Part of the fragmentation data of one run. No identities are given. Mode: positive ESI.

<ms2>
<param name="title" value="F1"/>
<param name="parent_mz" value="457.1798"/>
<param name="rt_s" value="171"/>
<mzs>136.072 155.086 186.086 197.102 271.114 327.208 340.154 370.257 421.202 422.209 425.208 442.241 443.251 457.180</mzs>
<intensities>0.012 0.010 0.009 0.014 0.010 0.008 0.011 0.010 0.120 0.015 0.008 0.027 0.010 1.000</intensities>
</ms2>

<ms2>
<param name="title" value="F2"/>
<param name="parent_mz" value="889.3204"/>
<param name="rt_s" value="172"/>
<mzs>187.070 246.155 302.097 346.087 417.125 552.193 561.299 695.215 824.259 849.342 849.843 850.344 874.426 875.429</mzs>
<intensities>0.244 0.374 0.236 0.166 0.486 0.211 0.186 0.188 0.209 0.577 0.480 0.246 1.000 0.404</intensities>
</ms2>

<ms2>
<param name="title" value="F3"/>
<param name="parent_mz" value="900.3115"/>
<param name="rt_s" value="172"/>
<mzs>246.156 302.098 417.127 561.297 824.265 849.341 849.842 850.344 860.332 860.835 861.337 861.834 874.424 875.428</mzs>
<intensities>0.524 0.120 0.223 0.127 0.126 0.345 0.293 0.182 1.000 0.833 0.377 0.138 0.500 0.246</intensities>
</ms2>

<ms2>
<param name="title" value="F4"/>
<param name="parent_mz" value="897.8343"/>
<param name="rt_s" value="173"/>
<mzs>187.071 246.155 417.125 561.302 580.188 824.257 849.339 849.845 850.346 860.334 860.835 861.337 874.427 875.429</mzs>
<intensities>0.160 0.598 0.426 0.184 0.156 0.181 0.536 0.599 0.260 1.000 0.785 0.269 0.650 0.301</intensities>
</ms2>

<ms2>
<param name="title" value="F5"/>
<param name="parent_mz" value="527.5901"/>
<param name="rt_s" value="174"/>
<mzs>120.081 129.101 158.090 175.117 189.085 203.102 226.120 243.146 271.061 272.065 351.016 388.228 445.249 446.255</mzs>
<intensities>0.338 0.311 0.153 0.251 0.220 0.236 0.168 0.127 1.000 0.210 0.317 0.153 0.673 0.178</intensities>
</ms2>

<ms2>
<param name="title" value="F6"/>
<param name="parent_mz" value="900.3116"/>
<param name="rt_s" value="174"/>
<mzs>129.101 217.080 246.156 346.120 445.250 661.327 774.408 791.380 849.347 849.842 860.339 860.833 861.336 874.424</mzs>
<intensities>0.451 0.487 0.888 0.431 0.548 0.532 0.487 0.365 0.605 0.433 0.966 0.855 0.689 1.000</intensities>
</ms2>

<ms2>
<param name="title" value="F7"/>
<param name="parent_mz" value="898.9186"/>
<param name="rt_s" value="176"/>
<mzs>129.102 217.081 244.129 300.117 318.130 346.122 445.253 562.200 618.319 661.328 774.413 790.886 889.911 898.918</mzs>
<intensities>0.063 0.118 0.040 0.041 0.048 0.057 0.070 0.055 0.042 0.100 0.052 0.060 0.047 1.000</intensities>
</ms2>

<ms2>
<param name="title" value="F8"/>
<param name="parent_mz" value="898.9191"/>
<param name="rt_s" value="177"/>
<mzs>129.101 175.118 189.084 217.081 231.097 244.128 318.128 445.253 618.318 661.325 774.414 790.879 889.904 898.919</mzs>
<intensities>0.070 0.051 0.063 0.176 0.058 0.073 0.068 0.081 0.052 0.090 0.061 0.058 0.060 1.000</intensities>
</ms2>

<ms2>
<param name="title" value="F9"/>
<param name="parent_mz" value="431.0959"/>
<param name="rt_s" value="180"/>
<mzs>93.047 107.050 123.043 124.048 135.039 136.047 163.040 227.067 255.065 256.066 256.178 257.079 258.085 323.145</mzs>
<intensities>0.044 0.091 0.074 0.055 0.058 0.053 0.143 0.064 1.000 0.193 0.049 0.542 0.058 0.046</intensities>
</ms2>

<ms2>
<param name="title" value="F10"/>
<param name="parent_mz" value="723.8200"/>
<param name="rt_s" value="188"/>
<mzs>129.106 203.099 236.063 253.092 254.093 283.097 289.150 352.161 353.161 465.243 527.194 635.353 636.351 723.813</mzs>
<intensities>0.160 0.242 0.147 1.000 0.095 0.093 0.086 0.698 0.131 0.183 0.097 0.112 0.098 0.234</intensities>
</ms2>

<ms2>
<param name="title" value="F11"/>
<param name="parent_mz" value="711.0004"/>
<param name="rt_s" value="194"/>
<mzs>169.097 175.118 187.107 213.086 215.102 240.133 276.166 355.160 460.700 461.202 468.244 492.241 670.304 708.316</mzs>
<intensities>0.349 0.232 0.205 0.331 0.570 0.273 0.397 1.000 0.828 0.369 0.263 0.506 0.208 0.451</intensities>
</ms2>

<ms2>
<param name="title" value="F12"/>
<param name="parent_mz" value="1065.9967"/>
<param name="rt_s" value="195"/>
<mzs>215.101 240.133 355.160 454.229 468.242 492.242 553.299 897.433 908.911 909.414 909.917 920.397 921.397 1065.996</mzs>
<intensities>0.160 0.138 0.384 0.118 0.115 0.150 0.123 0.117 0.447 0.398 0.208 1.000 0.420 0.711</intensities>
</ms2>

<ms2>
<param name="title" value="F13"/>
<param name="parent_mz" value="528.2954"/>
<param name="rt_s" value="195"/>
<mzs>105.066 113.071 164.033 181.060 199.070 209.136 216.098 237.131 254.161 350.212 367.242 407.235 467.312 522.272</mzs>
<intensities>0.312 0.072 0.123 0.191 0.172 0.072 1.000 0.261 0.161 0.075 0.083 0.062 0.063 0.074</intensities>
</ms2>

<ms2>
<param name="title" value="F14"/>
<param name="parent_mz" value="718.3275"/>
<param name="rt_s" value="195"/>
<mzs>141.103 169.097 187.105 215.102 276.165 314.172 355.160 460.700 461.204 492.242 613.602 613.942 670.308 708.317</mzs>
<intensities>0.183 0.275 0.329 1.000 0.584 0.210 0.441 0.579 0.246 0.544 0.198 0.267 0.186 0.375</intensities>
</ms2>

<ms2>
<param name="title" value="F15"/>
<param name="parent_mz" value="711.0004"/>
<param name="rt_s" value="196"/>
<mzs>169.097 175.119 187.107 213.087 215.102 240.133 276.165 314.168 355.161 440.250 460.700 461.202 492.244 708.318</mzs>
<intensities>0.505 0.398 0.460 0.446 0.829 0.417 0.646 0.309 1.000 0.272 0.944 0.467 0.788 0.543</intensities>
</ms2>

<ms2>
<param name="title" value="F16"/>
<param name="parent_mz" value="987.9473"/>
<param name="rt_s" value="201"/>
<mzs>213.088 217.081 231.097 314.134 355.161 429.161 516.193 627.226 645.234 746.285 764.294 765.296 863.367 897.433</mzs>
<intensities>0.127 0.121 0.099 0.110 0.223 0.265 0.110 0.130 0.191 0.139 1.000 0.378 0.092 0.091</intensities>
</ms2>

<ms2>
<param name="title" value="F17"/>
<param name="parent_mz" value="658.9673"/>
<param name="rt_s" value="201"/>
<mzs>169.097 175.068 185.090 199.071 203.066 213.087 215.100 217.084 240.137 355.160 411.154 429.161 498.181 516.190</mzs>
<intensities>0.289 0.191 0.267 0.180 0.241 0.440 0.542 0.203 0.200 1.000 0.191 0.621 0.191 0.235</intensities>
</ms2>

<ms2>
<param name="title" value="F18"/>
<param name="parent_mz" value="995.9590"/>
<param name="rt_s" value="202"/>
<mzs>215.102 314.133 314.173 355.161 429.161 468.244 645.236 764.294 765.294 781.416 786.273 841.858 842.355 863.358</mzs>
<intensities>0.191 0.129 0.145 0.194 0.123 0.110 0.217 1.000 0.356 0.137 0.154 0.136 0.150 0.115</intensities>
</ms2>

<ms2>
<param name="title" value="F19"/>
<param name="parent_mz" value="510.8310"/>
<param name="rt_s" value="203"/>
<mzs>155.080 169.133 171.148 175.120 197.128 199.144 254.150 255.144 272.169 296.197 325.223 353.219 371.236 470.308</mzs>
<intensities>0.394 0.471 1.000 0.215 0.340 0.472 0.378 0.454 0.449 0.176 0.321 0.403 0.237 0.489</intensities>
</ms2>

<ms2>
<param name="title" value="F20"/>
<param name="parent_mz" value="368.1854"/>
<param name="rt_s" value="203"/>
<mzs>110.072 136.075 143.117 158.094 175.120 180.087 201.122 234.130 235.083 253.091 277.141 288.200 289.205 301.131</mzs>
<intensities>1.000 0.341 0.542 0.141 0.311 0.128 0.384 0.135 0.149 0.361 0.254 0.538 0.183 0.175</intensities>
</ms2>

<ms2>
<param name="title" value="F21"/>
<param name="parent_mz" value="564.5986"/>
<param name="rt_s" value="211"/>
<mzs>110.071 120.082 136.075 166.062 174.089 183.110 192.101 207.122 235.117 237.122 238.127 265.117 285.135 400.160</mzs>
<intensities>0.276 0.230 0.335 0.144 0.127 0.131 0.220 0.165 0.466 1.000 0.122 0.258 0.137 0.152</intensities>
</ms2>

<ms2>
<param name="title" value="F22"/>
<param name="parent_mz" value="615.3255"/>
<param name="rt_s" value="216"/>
<mzs>129.102 141.068 170.064 175.117 186.084 242.182 271.175 288.202 289.204 298.100 315.128 383.187 428.209 532.272</mzs>
<intensities>0.399 0.193 0.183 0.232 0.195 0.175 0.233 1.000 0.283 0.193 0.251 0.218 0.174 0.436</intensities>
</ms2>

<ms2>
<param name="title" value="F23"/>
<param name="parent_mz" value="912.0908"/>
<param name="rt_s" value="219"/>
<mzs>120.081 129.101 221.128 222.129 244.164 802.395 802.734 803.068 885.105 885.437 885.771 886.104 886.435 886.772</mzs>
<intensities>0.095 0.083 0.404 0.100 0.327 0.109 0.093 0.084 0.737 1.000 0.795 0.368 0.205 0.095</intensities>
</ms2>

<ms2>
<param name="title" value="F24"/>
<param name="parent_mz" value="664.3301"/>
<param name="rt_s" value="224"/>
<mzs>120.081 136.074 147.110 155.082 213.086 221.127 222.134 226.115 244.166 270.108 355.198 395.707 565.295 622.026</mzs>
<intensities>0.209 0.260 0.106 0.159 0.152 1.000 0.126 0.206 0.206 0.220 0.114 0.198 0.138 0.284</intensities>
</ms2>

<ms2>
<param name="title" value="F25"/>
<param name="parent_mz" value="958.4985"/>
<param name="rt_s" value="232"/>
<mzs>141.102 159.090 272.173 300.169 316.127 399.202 429.206 659.336 697.301 714.328 732.324 811.388 827.412 958.497</mzs>
<intensities>0.176 0.387 0.146 0.165 0.202 0.151 0.167 0.145 0.200 0.194 0.168 0.192 0.164 1.000</intensities>
</ms2>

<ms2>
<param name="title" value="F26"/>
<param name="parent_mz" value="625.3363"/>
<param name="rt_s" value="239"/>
<mzs>393.968 477.989 540.005 541.007 558.019 622.028 623.032</mzs>
<intensities>0.033 0.053 0.142 0.038 0.037 1.000 0.324</intensities>
</ms2>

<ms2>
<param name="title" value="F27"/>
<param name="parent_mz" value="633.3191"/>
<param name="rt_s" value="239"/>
<mzs>110.073 120.082 130.066 173.134 369.153 377.193 462.724 468.208 577.263 596.290 624.322 624.807 625.303 633.320</mzs>
<intensities>0.144 0.160 0.142 0.116 0.139 0.207 0.136 0.128 0.129 0.123 0.138 0.162 0.128 1.000</intensities>
</ms2>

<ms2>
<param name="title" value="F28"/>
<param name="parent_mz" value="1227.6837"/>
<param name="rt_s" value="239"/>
<mzs>86.097 138.065 139.113 173.083 179.034 353.135 421.339 439.356 445.173 458.360 941.298 975.208 1225.564 1227.682</mzs>
<intensities>0.074 0.036 0.039 0.035 0.039 0.036 0.079 0.078 0.035 0.049 0.039 0.035 0.036 1.000</intensities>
</ms2>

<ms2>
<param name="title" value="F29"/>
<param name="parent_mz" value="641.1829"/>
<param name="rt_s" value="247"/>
<mzs>110.068 116.070 136.075 245.184 331.187 341.230 409.052 503.238 533.268 554.239 569.232 572.243 605.203 641.184</mzs>
<intensities>0.057 0.051 0.057 0.051 0.069 0.068 0.060 0.056 0.051 0.142 0.060 0.054 0.148 1.000</intensities>
</ms2>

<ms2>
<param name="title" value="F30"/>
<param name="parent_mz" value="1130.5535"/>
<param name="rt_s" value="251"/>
<mzs>215.137 344.183 385.134 444.171 445.172 457.264 768.353 867.420 900.425 936.434 937.433 938.435 1035.496 1036.503</mzs>
<intensities>0.180 0.637 0.217 0.454 0.115 0.390 0.168 0.278 0.132 1.000 0.598 0.188 0.358 0.181</intensities>
</ms2>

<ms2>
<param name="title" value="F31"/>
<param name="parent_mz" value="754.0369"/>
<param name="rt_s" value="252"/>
<mzs>187.144 212.102 215.140 231.171 243.136 344.181 345.182 385.135 444.173 457.264 504.207 532.206 619.234 655.262</mzs>
<intensities>0.663 0.178 0.473 0.201 0.156 1.000 0.187 0.705 0.794 0.237 0.180 0.261 0.195 0.377</intensities>
</ms2>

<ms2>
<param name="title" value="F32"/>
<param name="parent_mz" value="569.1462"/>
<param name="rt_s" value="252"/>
<mzs>84.079 120.079 129.100 152.095 184.072 227.162 245.098 333.210 398.160 466.032 531.174 533.169 567.144 569.145</mzs>
<intensities>0.058 0.066 0.044 0.057 0.103 0.045 0.043 0.047 0.053 0.047 0.118 0.102 0.607 1.000</intensities>
</ms2>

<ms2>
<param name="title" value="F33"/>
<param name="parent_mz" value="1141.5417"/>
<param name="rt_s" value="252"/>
<mzs>187.144 215.140 344.180 345.182 444.170 457.265 768.357 913.415 936.431 937.434 958.417 1035.497 1036.502 1141.557</mzs>
<intensities>0.289 0.596 1.000 0.121 0.217 0.341 0.117 0.145 0.621 0.292 0.132 0.120 0.133 0.239</intensities>
</ms2>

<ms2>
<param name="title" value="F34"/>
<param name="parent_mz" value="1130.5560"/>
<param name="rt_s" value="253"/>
<mzs>120.081 215.136 344.180 385.135 444.172 457.265 768.356 867.416 900.422 936.432 937.431 938.420 1035.497 1036.501</mzs>
<intensities>0.170 0.181 0.739 0.200 0.534 0.336 0.244 0.241 0.183 1.000 0.653 0.188 0.251 0.219</intensities>
</ms2>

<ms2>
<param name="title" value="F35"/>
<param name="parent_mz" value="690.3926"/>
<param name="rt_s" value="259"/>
<mzs>129.101 159.111 171.075 173.128 187.107 201.123 231.170 244.127 270.144 515.780 557.300 557.796 566.805 591.310</mzs>
<intensities>0.278 0.225 0.192 1.000 0.195 0.593 0.434 0.428 0.284 0.255 0.223 0.212 0.216 0.316</intensities>
</ms2>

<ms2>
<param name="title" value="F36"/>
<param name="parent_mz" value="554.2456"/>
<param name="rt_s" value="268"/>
<mzs>130.054 148.006 184.074 355.078 383.312 413.264 484.245 502.262 518.227 520.269 536.235 537.238 538.266 554.245</mzs>
<intensities>0.030 0.122 0.064 0.029 0.031 0.076 0.030 0.137 0.029 0.067 0.133 0.074 0.060 1.000</intensities>
</ms2>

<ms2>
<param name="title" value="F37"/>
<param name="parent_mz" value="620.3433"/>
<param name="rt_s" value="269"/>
<mzs>129.103 173.127 289.943 331.952 351.959 393.970 413.976 415.973 455.986 475.994 477.989 540.006 541.007 558.017</mzs>
<intensities>0.069 0.076 0.075 0.101 0.071 0.195 0.155 0.115 0.192 0.219 0.389 1.000 0.098 0.361</intensities>
</ms2>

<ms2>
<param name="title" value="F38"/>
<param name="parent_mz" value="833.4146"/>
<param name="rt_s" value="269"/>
<mzs>120.081 129.101 159.077 169.095 258.144 262.086 297.190 329.181 426.234 499.249 517.260 683.373 812.415 813.418</mzs>
<intensities>0.479 0.326 0.193 0.298 1.000 0.266 0.198 0.189 0.355 0.448 0.206 0.338 0.448 0.341</intensities>
</ms2>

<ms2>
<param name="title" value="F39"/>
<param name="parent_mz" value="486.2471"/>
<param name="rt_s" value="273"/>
<mzs>196.111 197.117 198.121</mzs>
<intensities>0.219 1.000 0.129</intensities>
</ms2>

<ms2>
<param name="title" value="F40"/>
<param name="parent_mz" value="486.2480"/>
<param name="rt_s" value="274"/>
<mzs>196.111 197.117 198.121</mzs>
<intensities>0.155 1.000 0.128</intensities>
</ms2>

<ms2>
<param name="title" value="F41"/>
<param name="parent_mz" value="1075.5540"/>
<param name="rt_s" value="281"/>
<mzs>252.134 371.207 397.243 398.247 399.204 551.322 553.273 648.370 649.374 650.325 804.400 818.420 819.425 972.492</mzs>
<intensities>0.549 0.406 0.484 0.127 0.384 0.143 0.185 1.000 0.334 0.161 0.211 0.432 0.210 0.168</intensities>
</ms2>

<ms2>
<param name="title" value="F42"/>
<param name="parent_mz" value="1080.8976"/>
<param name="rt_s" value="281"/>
<mzs>252.134 371.206 372.208 397.241 398.247 399.202 648.368 649.372 650.329 744.387 744.894 818.424 819.422 972.489</mzs>
<intensities>0.369 0.468 0.186 0.923 0.210 0.631 1.000 0.492 0.209 0.247 0.278 0.503 0.255 0.227</intensities>
</ms2>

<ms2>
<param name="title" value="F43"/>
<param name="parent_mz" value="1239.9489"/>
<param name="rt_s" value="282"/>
<mzs>252.132 371.207 399.204 512.199 553.276 650.329 786.387 804.408 818.418 819.419 890.425 972.486 1141.551 1142.557</mzs>
<intensities>0.763 0.667 0.982 0.348 0.330 0.386 0.318 0.562 0.957 0.684 0.297 0.483 1.000 0.594</intensities>
</ms2>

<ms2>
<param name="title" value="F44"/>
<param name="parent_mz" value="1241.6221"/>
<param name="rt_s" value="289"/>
<mzs>169.096 258.144 368.157 386.168 426.235 481.240 499.252 517.259 554.332 598.322 616.334 812.411 877.447 1241.617</mzs>
<intensities>0.111 0.420 0.104 0.149 0.361 0.112 0.214 0.187 0.163 0.218 0.142 0.108 0.114 1.000</intensities>
</ms2>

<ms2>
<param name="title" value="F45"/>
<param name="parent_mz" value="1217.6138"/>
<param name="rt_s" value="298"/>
<mzs>217.118 373.220 460.250 547.281 676.321 763.357 764.357 864.401 865.404 977.485 1140.550 1141.564 1211.597 1212.584</mzs>
<intensities>1.000 0.233 0.206 0.248 0.185 0.275 0.178 0.458 0.173 0.286 0.251 0.202 0.240 0.179</intensities>
</ms2>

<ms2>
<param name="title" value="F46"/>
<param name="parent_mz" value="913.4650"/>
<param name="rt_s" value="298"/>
<mzs>136.075 157.132 217.117 235.108 254.152 272.161 373.218 460.256 547.277 676.325 710.360 763.352 864.406 865.407</mzs>
<intensities>0.450 0.309 1.000 0.304 0.251 0.226 0.312 0.234 0.283 0.410 0.242 0.437 0.745 0.321</intensities>
</ms2>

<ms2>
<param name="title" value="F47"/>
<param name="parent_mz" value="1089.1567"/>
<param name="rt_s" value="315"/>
<mzs>120.081 258.144 270.107 355.126 385.133 426.232 549.191 554.330 567.205 568.203 683.374 698.248 812.414 1039.540</mzs>
<intensities>0.921 0.842 0.290 0.235 0.254 0.323 0.354 0.223 1.000 0.264 0.221 0.228 0.366 0.199</intensities>
</ms2>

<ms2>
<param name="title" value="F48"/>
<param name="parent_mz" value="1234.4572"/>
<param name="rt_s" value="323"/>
<mzs>120.081 129.101 173.127 187.108 213.088 270.109 355.195 385.134 549.194 567.206 568.209 698.246 741.374 913.332</mzs>
<intensities>0.199 0.266 0.196 0.642 0.288 0.271 0.302 0.278 0.336 1.000 0.500 0.296 0.222 0.219</intensities>
</ms2>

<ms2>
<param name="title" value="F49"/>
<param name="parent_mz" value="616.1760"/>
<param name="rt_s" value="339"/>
<mzs>498.151 555.169 557.162 558.166 559.166 614.179 616.176</mzs>
<intensities>0.041 0.046 0.454 0.149 0.033 0.065 1.000</intensities>
</ms2>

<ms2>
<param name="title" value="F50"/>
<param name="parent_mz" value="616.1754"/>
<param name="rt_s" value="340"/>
<mzs>498.152 555.167 557.162 558.164 559.167 614.177 616.175</mzs>
<intensities>0.036 0.040 0.485 0.172 0.032 0.064 1.000</intensities>
</ms2>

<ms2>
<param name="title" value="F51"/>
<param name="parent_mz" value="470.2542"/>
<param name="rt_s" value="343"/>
<mzs>183.103 196.112 197.118 198.122</mzs>
<intensities>0.062 0.193 1.000 0.126</intensities>
</ms2>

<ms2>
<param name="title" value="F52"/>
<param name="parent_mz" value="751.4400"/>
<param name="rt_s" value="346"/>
<mzs>129.104 184.077 335.218 337.105 337.233 338.234 339.239 361.274 365.136 437.192 438.196 439.197</mzs>
<intensities>0.036 0.051 0.063 0.167 0.694 0.114 0.033 0.040 0.037 1.000 0.254 0.075</intensities>
</ms2>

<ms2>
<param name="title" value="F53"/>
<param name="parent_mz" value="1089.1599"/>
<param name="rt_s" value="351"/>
<mzs>120.080 169.095 240.130 258.142 270.109 355.122 426.229 549.197 554.334 567.205 568.208 683.374 812.419 1039.540</mzs>
<intensities>0.881 0.244 0.332 0.980 0.248 0.318 0.326 0.276 0.240 1.000 0.292 0.235 0.334 0.246</intensities>
</ms2>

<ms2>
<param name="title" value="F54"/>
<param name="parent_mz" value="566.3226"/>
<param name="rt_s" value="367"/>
<mzs>104.108 124.999 184.072 185.076 548.308 566.320</mzs>
<intensities>0.149 0.049 1.000 0.079 0.033 0.125</intensities>
</ms2>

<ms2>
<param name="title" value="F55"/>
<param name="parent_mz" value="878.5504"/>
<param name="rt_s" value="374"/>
<mzs>146.981 164.992 337.270 338.276 483.247 484.251 485.255 542.319 543.324 544.327 566.323</mzs>
<intensities>0.190 0.033 0.117 0.031 0.597 0.163 0.033 1.000 0.264 0.045 0.030</intensities>
</ms2>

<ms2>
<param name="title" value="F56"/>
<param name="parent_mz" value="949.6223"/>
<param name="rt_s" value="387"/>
<mzs>184.072 496.336 497.340 498.256 518.319</mzs>
<intensities>1.000 0.450 0.114 0.034 0.032</intensities>
</ms2>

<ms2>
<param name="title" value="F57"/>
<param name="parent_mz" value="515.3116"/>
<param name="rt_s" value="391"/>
<mzs>104.107 146.981 184.072 216.977 313.272 415.220 459.246 460.249 478.327 479.329</mzs>
<intensities>0.229 0.140 0.036 0.042 0.257 0.030 1.000 0.065 0.095 0.032</intensities>
</ms2>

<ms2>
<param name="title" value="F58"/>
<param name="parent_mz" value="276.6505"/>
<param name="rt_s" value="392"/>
<mzs>104.108 112.991 118.922 124.999 136.931 162.945 167.023 180.957 184.072 185.074 190.962 198.967 216.977 228.977</mzs>
<intensities>0.424 0.154 0.136 0.205 0.177 0.249 0.185 0.215 1.000 0.176 0.532 0.176 0.653 0.158</intensities>
</ms2>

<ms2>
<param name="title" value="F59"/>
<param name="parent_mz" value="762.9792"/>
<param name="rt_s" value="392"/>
<mzs>104.107 105.110 184.072 313.272 459.246 478.327 485.774 486.276 496.338 515.309 515.812 516.312 518.320 762.976</mzs>
<intensities>1.000 0.101 0.738 0.098 0.208 0.320 0.165 0.092 0.140 0.600 0.313 0.126 0.173 0.315</intensities>
</ms2>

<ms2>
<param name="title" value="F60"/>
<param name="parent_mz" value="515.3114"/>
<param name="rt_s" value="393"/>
<mzs>104.107 146.981 184.072 216.977 313.272 415.220 459.246 460.250 478.327</mzs>
<intensities>0.253 0.145 0.038 0.037 0.218 0.031 1.000 0.055 0.093</intensities>
</ms2>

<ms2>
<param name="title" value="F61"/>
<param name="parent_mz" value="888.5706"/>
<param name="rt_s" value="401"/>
<mzs>104.107 485.262 486.266 544.336 545.339 546.342 627.531</mzs>
<intensities>0.190 0.752 0.185 1.000 0.266 0.052 0.051</intensities>
</ms2>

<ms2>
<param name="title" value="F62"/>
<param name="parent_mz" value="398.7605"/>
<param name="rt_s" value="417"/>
<mzs>107.087 124.999 163.013 166.063 184.071 296.294 313.204 319.193 321.228 331.213 337.203 338.204 339.217 355.216</mzs>
<intensities>0.068 0.097 0.217 0.060 0.183 0.154 0.113 0.359 0.047 0.168 1.000 0.174 0.097 0.250</intensities>
</ms2>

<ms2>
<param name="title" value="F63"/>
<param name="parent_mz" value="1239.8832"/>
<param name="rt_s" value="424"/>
<mzs>184.072 185.076 546.352 758.567 759.572 760.580</mzs>
<intensities>1.000 0.096 0.061 0.654 0.240 0.087</intensities>
</ms2>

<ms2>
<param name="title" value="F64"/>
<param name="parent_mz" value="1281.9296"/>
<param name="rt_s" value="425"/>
<mzs>184.072 185.075 524.369 525.373 758.567 759.570 760.576 1281.929</mzs>
<intensities>1.000 0.053 0.254 0.064 0.274 0.142 0.040 0.126</intensities>
</ms2>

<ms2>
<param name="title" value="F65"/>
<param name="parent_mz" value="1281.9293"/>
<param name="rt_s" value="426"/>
<mzs>184.072 185.075 524.369 525.373 758.568 759.574 760.570 780.557 1281.929</mzs>
<intensities>1.000 0.086 0.297 0.077 0.268 0.138 0.039 0.040 0.144</intensities>
</ms2>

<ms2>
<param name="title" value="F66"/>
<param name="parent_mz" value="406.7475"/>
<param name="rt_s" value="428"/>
<mzs>86.096 124.999 161.009 163.015 184.071 255.068 319.194 333.152 334.169 335.167 337.203 351.158 353.178 355.213</mzs>
<intensities>0.211 0.706 0.205 0.843 0.445 0.250 0.368 0.441 0.224 1.000 0.849 0.343 0.283 0.211</intensities>
</ms2>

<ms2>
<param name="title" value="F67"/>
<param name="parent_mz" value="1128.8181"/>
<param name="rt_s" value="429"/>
<mzs>104.106 146.978 184.073 487.275 524.371 546.355 597.481 598.488 721.478 722.477 758.568 780.553 781.551 782.561</mzs>
<intensities>0.074 0.243 0.215 0.128 0.082 0.188 0.377 0.123 0.411 0.148 0.087 1.000 0.608 0.231</intensities>
</ms2>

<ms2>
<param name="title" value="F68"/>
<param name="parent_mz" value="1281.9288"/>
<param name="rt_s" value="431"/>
<mzs>104.107 184.072 185.075 506.358 524.369 525.373 758.567 759.570 760.574 1281.927</mzs>
<intensities>0.040 1.000 0.052 0.031 0.542 0.148 0.491 0.218 0.054 0.290</intensities>
</ms2>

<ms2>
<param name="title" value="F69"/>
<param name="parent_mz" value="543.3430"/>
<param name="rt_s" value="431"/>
<mzs>104.107 146.981 341.303 487.277 488.280 506.358</mzs>
<intensities>0.217 0.125 0.202 1.000 0.076 0.064</intensities>
</ms2>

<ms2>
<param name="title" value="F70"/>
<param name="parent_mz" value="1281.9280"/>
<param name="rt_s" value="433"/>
<mzs>104.107 184.072 185.075 524.369 525.373 758.567 759.570 760.574 1281.928</mzs>
<intensities>0.044 1.000 0.055 0.519 0.136 0.470 0.204 0.052 0.239</intensities>
</ms2>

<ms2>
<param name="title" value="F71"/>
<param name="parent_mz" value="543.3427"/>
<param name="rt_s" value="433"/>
<mzs>104.107 146.981 341.302 487.278 488.280 506.361</mzs>
<intensities>0.208 0.132 0.234 1.000 0.081 0.045</intensities>
</ms2>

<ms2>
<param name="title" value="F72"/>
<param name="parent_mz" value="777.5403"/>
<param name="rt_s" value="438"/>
<mzs>146.981 164.992 184.072 185.074 465.236 478.327 502.329 575.502 576.508 595.465 597.483 598.488 721.476 722.479</mzs>
<intensities>0.768 0.041 0.515 0.058 0.083 0.121 0.153 0.429 0.104 0.031 1.000 0.180 0.652 0.170</intensities>
</ms2>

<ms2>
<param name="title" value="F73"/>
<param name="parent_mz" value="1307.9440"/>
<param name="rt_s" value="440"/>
<mzs>184.071 185.075 524.360 550.385 551.390 597.490 721.471 758.564 759.571 760.578 780.546 781.550 1307.942</mzs>
<intensities>1.000 0.055 0.059 0.390 0.106 0.033 0.034 0.458 0.136 0.057 0.108 0.091 0.202</intensities>
</ms2>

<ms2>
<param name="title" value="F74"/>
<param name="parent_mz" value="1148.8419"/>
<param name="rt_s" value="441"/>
<mzs>146.982 184.072 185.076 575.499 597.484 598.486 721.472 722.485 758.566 759.568 760.567 780.548 781.553 782.551</mzs>
<intensities>0.064 1.000 0.065 0.032 0.085 0.048 0.193 0.111 0.379 0.160 0.061 0.566 0.260 0.091</intensities>
</ms2>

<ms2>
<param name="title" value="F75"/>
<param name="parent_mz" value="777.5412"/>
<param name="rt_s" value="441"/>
<mzs>146.981 164.990 184.072 185.074 465.239 478.327 502.327 503.337 575.501 576.506 597.483 598.485 721.475 722.481</mzs>
<intensities>0.868 0.091 0.551 0.062 0.072 0.184 0.213 0.054 0.560 0.129 1.000 0.234 0.788 0.194</intensities>
</ms2>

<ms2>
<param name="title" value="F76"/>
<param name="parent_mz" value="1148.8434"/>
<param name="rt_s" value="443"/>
<mzs>146.980 184.072 185.079 575.505 597.482 598.487 721.474 722.474 758.566 759.574 760.572 780.552 781.554 782.558</mzs>
<intensities>0.091 1.000 0.074 0.047 0.123 0.033 0.149 0.078 0.273 0.197 0.066 0.517 0.251 0.085</intensities>
</ms2>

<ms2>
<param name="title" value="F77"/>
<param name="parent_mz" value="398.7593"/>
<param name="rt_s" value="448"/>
<mzs>124.998 163.014 181.026 184.075 216.978 296.290 297.299 313.204 319.193 320.197 331.215 337.203 338.207 355.217</mzs>
<intensities>0.061 0.182 0.063 0.069 0.039 0.049 0.032 0.035 0.375 0.032 0.125 1.000 0.157 0.124</intensities>
</ms2>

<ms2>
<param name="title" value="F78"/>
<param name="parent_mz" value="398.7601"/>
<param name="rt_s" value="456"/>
<mzs>125.000 163.015 181.025 184.071 216.975 296.293 311.943 319.194 320.194 331.213 337.203 338.210 339.208 355.213</mzs>
<intensities>0.092 0.095 0.043 0.113 0.045 0.080 0.049 0.283 0.065 0.104 1.000 0.076 0.056 0.262</intensities>
</ms2>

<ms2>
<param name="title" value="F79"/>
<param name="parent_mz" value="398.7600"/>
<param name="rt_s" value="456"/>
<mzs>124.998 163.016 175.144 181.024 184.072 216.975 296.293 313.200 319.192 331.213 337.203 338.206 341.192 355.217</mzs>
<intensities>0.099 0.112 0.041 0.053 0.133 0.056 0.040 0.054 0.290 0.060 1.000 0.143 0.056 0.183</intensities>
</ms2>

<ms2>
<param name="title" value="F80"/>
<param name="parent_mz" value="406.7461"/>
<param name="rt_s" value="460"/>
<mzs>124.998 163.013 166.061 170.992 174.988 181.026 184.072 185.015 189.005 319.193 333.149 334.170 335.168 337.204</mzs>
<intensities>0.503 0.895 0.190 0.244 0.192 0.234 1.000 0.228 0.512 0.199 0.474 0.322 0.822 0.534</intensities>
</ms2>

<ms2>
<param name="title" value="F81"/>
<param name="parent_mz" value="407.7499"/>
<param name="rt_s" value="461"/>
<mzs>124.998 163.013 170.993 181.027 184.072 189.003 240.096 255.076 319.189 333.153 334.163 335.165 336.170 337.202</mzs>
<intensities>0.423 1.000 0.271 0.318 0.993 0.486 0.240 0.199 0.306 0.323 0.251 0.562 0.190 0.474</intensities>
</ms2>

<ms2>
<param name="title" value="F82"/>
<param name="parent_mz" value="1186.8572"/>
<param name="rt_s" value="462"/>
<mzs>184.071 502.322 597.482 721.474 722.479 758.565 759.567 780.550 781.552 797.507 834.586 835.600 856.582 857.592</mzs>
<intensities>1.000 0.098 0.115 0.140 0.082 0.321 0.145 0.511 0.209 0.074 0.080 0.095 0.096 0.068</intensities>
</ms2>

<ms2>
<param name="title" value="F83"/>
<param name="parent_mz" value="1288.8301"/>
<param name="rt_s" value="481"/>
<mzs>184.072 185.074 758.567 759.573 760.575</mzs>
<intensities>1.000 0.041 0.477 0.186 0.040</intensities>
</ms2>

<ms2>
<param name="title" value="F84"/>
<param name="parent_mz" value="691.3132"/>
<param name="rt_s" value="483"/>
<mzs>125.002 133.084 183.025 184.073 185.074 244.126 323.130 339.285 369.178 478.322 569.326 589.268 671.332 691.306</mzs>
<intensities>0.046 0.042 0.037 0.698 0.062 0.045 0.037 0.050 0.062 0.042 0.041 0.037 0.051 1.000</intensities>
</ms2>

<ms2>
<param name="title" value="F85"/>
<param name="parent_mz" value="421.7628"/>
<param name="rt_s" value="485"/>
<mzs>86.098 125.001 163.014 170.996 174.990 176.990 184.070 185.008 189.005 239.060 334.169 335.165 337.202 351.162</mzs>
<intensities>0.249 0.485 0.709 0.408 0.531 0.220 1.000 0.343 0.520 0.229 0.248 0.301 0.348 0.225</intensities>
</ms2>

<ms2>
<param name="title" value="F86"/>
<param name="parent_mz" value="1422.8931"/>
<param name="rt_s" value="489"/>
<mzs>184.071 185.074 186.078 204.080 782.565 783.566 784.591 786.594 787.597 788.617 789.613</mzs>
<intensities>1.000 0.063 0.037 0.036 0.167 0.060 0.056 0.259 0.108 0.032 0.035</intensities>
</ms2>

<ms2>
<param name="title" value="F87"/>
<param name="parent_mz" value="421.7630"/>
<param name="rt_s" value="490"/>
<mzs>124.999 142.998 163.015 167.035 170.992 174.989 181.024 184.072 185.007 189.006 191.002 334.161 335.164 351.158</mzs>
<intensities>0.360 0.221 0.453 0.252 0.279 0.249 0.229 1.000 0.195 0.213 0.208 0.316 0.475 0.202</intensities>
</ms2>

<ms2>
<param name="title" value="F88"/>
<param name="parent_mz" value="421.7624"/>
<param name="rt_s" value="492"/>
<mzs>86.097 125.000 163.015 170.993 174.989 181.024 184.071 189.007 190.999 203.021 334.170 335.164 336.167 337.203</mzs>
<intensities>0.249 0.652 1.000 0.301 0.485 0.239 0.823 0.458 0.195 0.221 0.319 0.598 0.229 0.196</intensities>
</ms2>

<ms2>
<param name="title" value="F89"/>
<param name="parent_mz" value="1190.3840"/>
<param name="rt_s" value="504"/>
<mzs>146.981 184.073 185.073 625.513 749.508 750.508 784.582 786.598 787.603 806.564 807.558 808.580 809.583 810.584</mzs>
<intensities>0.114 1.000 0.045 0.090 0.113 0.043 0.050 0.309 0.104 0.111 0.046 0.432 0.165 0.042</intensities>
</ms2>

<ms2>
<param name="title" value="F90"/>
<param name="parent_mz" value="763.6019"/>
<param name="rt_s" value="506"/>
<mzs>184.072 185.075 186.077 623.500 624.504</mzs>
<intensities>1.000 0.136 0.048 0.107 0.045</intensities>
</ms2>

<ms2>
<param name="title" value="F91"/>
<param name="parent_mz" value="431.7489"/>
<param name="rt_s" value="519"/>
<mzs>86.098 124.999 140.980 161.009 163.014 170.993 176.984 181.019 184.072 185.012 189.005 215.019 225.044 419.254</mzs>
<intensities>0.192 0.719 0.166 0.201 0.642 0.166 0.194 0.178 1.000 0.200 0.312 0.226 0.195 0.485</intensities>
</ms2>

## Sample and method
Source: Mus musculus
Instrument: impact
Extract: methanol-water (1:1)
Method: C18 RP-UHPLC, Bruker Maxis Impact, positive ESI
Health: colorectal cancer
Material: caecum tissue
Data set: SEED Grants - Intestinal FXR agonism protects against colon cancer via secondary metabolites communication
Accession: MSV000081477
